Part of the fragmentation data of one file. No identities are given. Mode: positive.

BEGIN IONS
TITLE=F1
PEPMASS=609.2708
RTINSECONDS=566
609.271 100
END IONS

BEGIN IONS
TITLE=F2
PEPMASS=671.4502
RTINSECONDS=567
144.982 1
496.421 1
540.448 2
583.415 1
584.474 1
601.425 1
621.272 100
622.275 41
623.278 9
624.281 2
643.254 15
644.256 7
645.260 1
659.228 1
671.450 1
END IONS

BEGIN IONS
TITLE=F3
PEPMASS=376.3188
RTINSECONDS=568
74.091 2
96.860 5
132.087 2
228.004 2
247.297 2
376.320 100
END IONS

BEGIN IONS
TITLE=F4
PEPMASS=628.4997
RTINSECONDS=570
628.500 100
END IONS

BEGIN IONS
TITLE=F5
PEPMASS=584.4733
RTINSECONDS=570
584.473 100
END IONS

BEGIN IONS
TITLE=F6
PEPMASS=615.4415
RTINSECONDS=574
615.441 100
END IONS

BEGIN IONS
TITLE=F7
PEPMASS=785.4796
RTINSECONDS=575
124.087 25
138.066 17
144.982 28
408.367 24
452.394 36
496.420 35
540.446 34
583.415 23
584.472 18
601.424 27
621.269 62
622.272 27
636.422 34
678.469 46
679.473 17
756.553 18
780.554 28
785.479 100
END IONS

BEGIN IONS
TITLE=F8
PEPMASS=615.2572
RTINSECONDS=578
615.257 100
END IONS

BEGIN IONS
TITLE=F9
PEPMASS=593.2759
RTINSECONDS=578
592.268 2
593.276 100
END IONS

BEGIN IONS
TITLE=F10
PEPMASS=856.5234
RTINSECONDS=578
124.087 10
181.122 65
593.276 87
594.279 35
615.441 20
636.424 11
756.554 53
757.558 23
758.569 100
759.573 45
760.578 15
780.553 30
781.557 14
782.569 53
783.573 24
784.581 14
785.480 10
829.506 12
END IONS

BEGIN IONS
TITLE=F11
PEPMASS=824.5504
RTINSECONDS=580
124.087 10
144.982 9
181.122 38
593.275 20
594.279 8
615.440 17
669.448 9
756.553 52
757.556 24
758.568 100
759.571 44
760.509 8
760.576 15
780.552 24
781.556 12
782.567 52
783.571 25
784.579 15
END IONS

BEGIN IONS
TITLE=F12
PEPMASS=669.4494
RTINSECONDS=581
669.449 100
END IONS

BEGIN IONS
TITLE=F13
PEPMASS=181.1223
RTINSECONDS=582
181.122 100
END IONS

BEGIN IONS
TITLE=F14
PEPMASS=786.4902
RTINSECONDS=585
786.490 100
END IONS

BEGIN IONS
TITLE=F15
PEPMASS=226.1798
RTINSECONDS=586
226.180 100
END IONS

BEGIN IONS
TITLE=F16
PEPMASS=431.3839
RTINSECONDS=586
431.384 100
END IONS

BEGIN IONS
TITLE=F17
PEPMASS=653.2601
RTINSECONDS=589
124.087 54
138.066 26
140.068 13
144.982 30
146.980 13
154.061 12
228.195 17
496.420 12
526.431 13
583.415 23
584.419 12
600.415 21
601.423 71
602.427 31
621.269 100
622.272 43
643.252 21
653.259 40
END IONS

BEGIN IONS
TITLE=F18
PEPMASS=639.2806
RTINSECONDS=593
96.860 34
108.929 19
138.080 21
271.322 21
452.225 40
477.229 42
523.289 21
552.263 20
622.284 100
639.285 27
END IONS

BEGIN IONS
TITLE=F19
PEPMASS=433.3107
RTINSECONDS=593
433.311 100
END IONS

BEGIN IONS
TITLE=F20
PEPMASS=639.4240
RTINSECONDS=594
639.424 100
END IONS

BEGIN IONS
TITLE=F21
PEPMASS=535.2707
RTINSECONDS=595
535.271 100
END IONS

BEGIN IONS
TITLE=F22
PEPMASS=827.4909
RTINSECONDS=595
827.491 100
END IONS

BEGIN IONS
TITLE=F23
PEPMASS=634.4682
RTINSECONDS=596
634.468 100
END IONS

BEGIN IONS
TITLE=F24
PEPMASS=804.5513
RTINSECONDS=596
804.551 100
END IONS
